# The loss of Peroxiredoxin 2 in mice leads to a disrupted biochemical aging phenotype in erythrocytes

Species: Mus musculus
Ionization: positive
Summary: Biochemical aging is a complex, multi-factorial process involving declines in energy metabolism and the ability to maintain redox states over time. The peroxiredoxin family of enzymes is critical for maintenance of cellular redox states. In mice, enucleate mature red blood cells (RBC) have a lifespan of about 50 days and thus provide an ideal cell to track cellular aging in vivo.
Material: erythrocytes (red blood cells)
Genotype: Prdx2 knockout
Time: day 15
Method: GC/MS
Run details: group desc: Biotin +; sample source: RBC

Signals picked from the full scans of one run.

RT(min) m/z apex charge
4.08 262.2 2.3e6 -
4.08 151.1 2.1e6 1
4.08 174.1 2.1e6 1
4.08 100.0 1.2e6 1
4.08 266.1 1.0e6 -
4.08 146.0 9.9e5 -
4.08 130.9 9.9e5 -
4.08 263.2 7.5e5 -
4.08 221.1 7.4e5 1
4.08 133.1 4.7e5 -
4.08 150.1 4.7e5 -
4.08 158.0 3.9e5 -
4.08 168.0 3.5e5 -
4.08 264.1 3.4e5 -
4.08 267.1 3.3e5 -
4.08 224.1 3.3e5 1
4.08 117.0 3.3e5 -
4.08 145.1 3.2e5 -
4.08 132.1 2.7e5 -
4.08 77.0 2.0e6 1
4.08 72.1 1.2e6 -
4.08 131.1 8.7e5 -
4.08 59.1 3.7e5 -
4.08 71.2 3.5e5 -
4.15 207.1 1.2e6 1
4.21 86.1 9.9e5 1
4.31 207.1 1.1e6 1
4.33 174.1 1.8e6 1
4.33 130.1 1.4e6 1
4.33 189.1 3.1e5 -
4.34 100.1 3.5e5 -
4.36 73.0 1.3e7 1
4.36 147.1 9.1e6 1
4.36 117.0 8.1e6 1
4.36 191.1 1.7e6 -
4.36 190.1 1.3e6 -
4.36 72.1 1.3e6 -
4.36 66.1 9.7e5 -
4.36 133.0 6.9e5 -
4.36 59.1 6.1e5 -
4.36 192.2 5.6e5 -
4.36 131.1 4.2e5 -
4.36 219.2 3.8e5 -
4.36 88.1 3.8e5 -
4.36 58.1 2.9e5 -
4.36 115.1 2.9e5 -
4.36 55.1 2.7e5 -
4.36 116.0 5.2e5 -
4.36 146.1 5.1e5 -
4.42 221.2 4.0e5 1
4.46 73.0 4.2e6 1
4.46 192.1 4.6e5 1
4.46 103.1 4.1e5 -
4.50 75.0 6.4e5 -
4.50 160.1 5.0e5 1
4.60 72.1 3.2e5 -
4.61 147.1 2.2e6 -
4.61 148.2 4.8e5 -
4.61 217.1 4.6e5 1
4.61 146.1 2.7e5 -
4.69 188.2 6.3e5 1
4.69 144.2 5.7e5 -
4.69 70.1 5.3e5 -
4.69 74.1 4.7e5 -
4.69 203.2 3.3e5 1
4.69 142.2 2.9e5 -
4.70 143.1 2.8e6 -
4.70 75.0 1.3e6 -
4.70 59.1 4.3e5 1
4.70 101.1 2.8e5 -
4.72 126.7 4.2e5 -
4.72 84.2 1.4e6 -
4.72 255.3 4.0e5 1
4.72 113.0 3.8e5 -
4.72 83.2 3.4e5 -
4.72 100.1 3.0e5 -
4.73 86.1 5.0e7 1
4.73 73.0 2.1e7 1
4.73 198.1 6.6e6 1
4.73 77.0 6.2e6 1
4.73 85.1 4.8e6 -
4.73 58.1 4.1e6 -
4.73 56.1 3.4e6 -
4.73 72.1 3.3e6 -
4.73 57.1 2.3e6 -
4.73 70.1 2.0e6 -
4.73 127.1 1.5e6 1
4.73 120.0 1.2e6 1
4.73 76.1 1.1e6 -
4.73 130.1 1.1e6 -
4.73 71.1 1.0e6 -
4.73 170.1 8.9e5 1
4.73 69.0 8.3e5 -
4.73 59.1 7.1e5 -
4.73 55.1 6.0e5 -
4.73 143.0 4.1e5 -
4.73 63.1 3.8e5 -
4.73 54.1 3.2e5 -
4.73 197.0 3.5e5 -
4.75 115.3 8.2e5 -
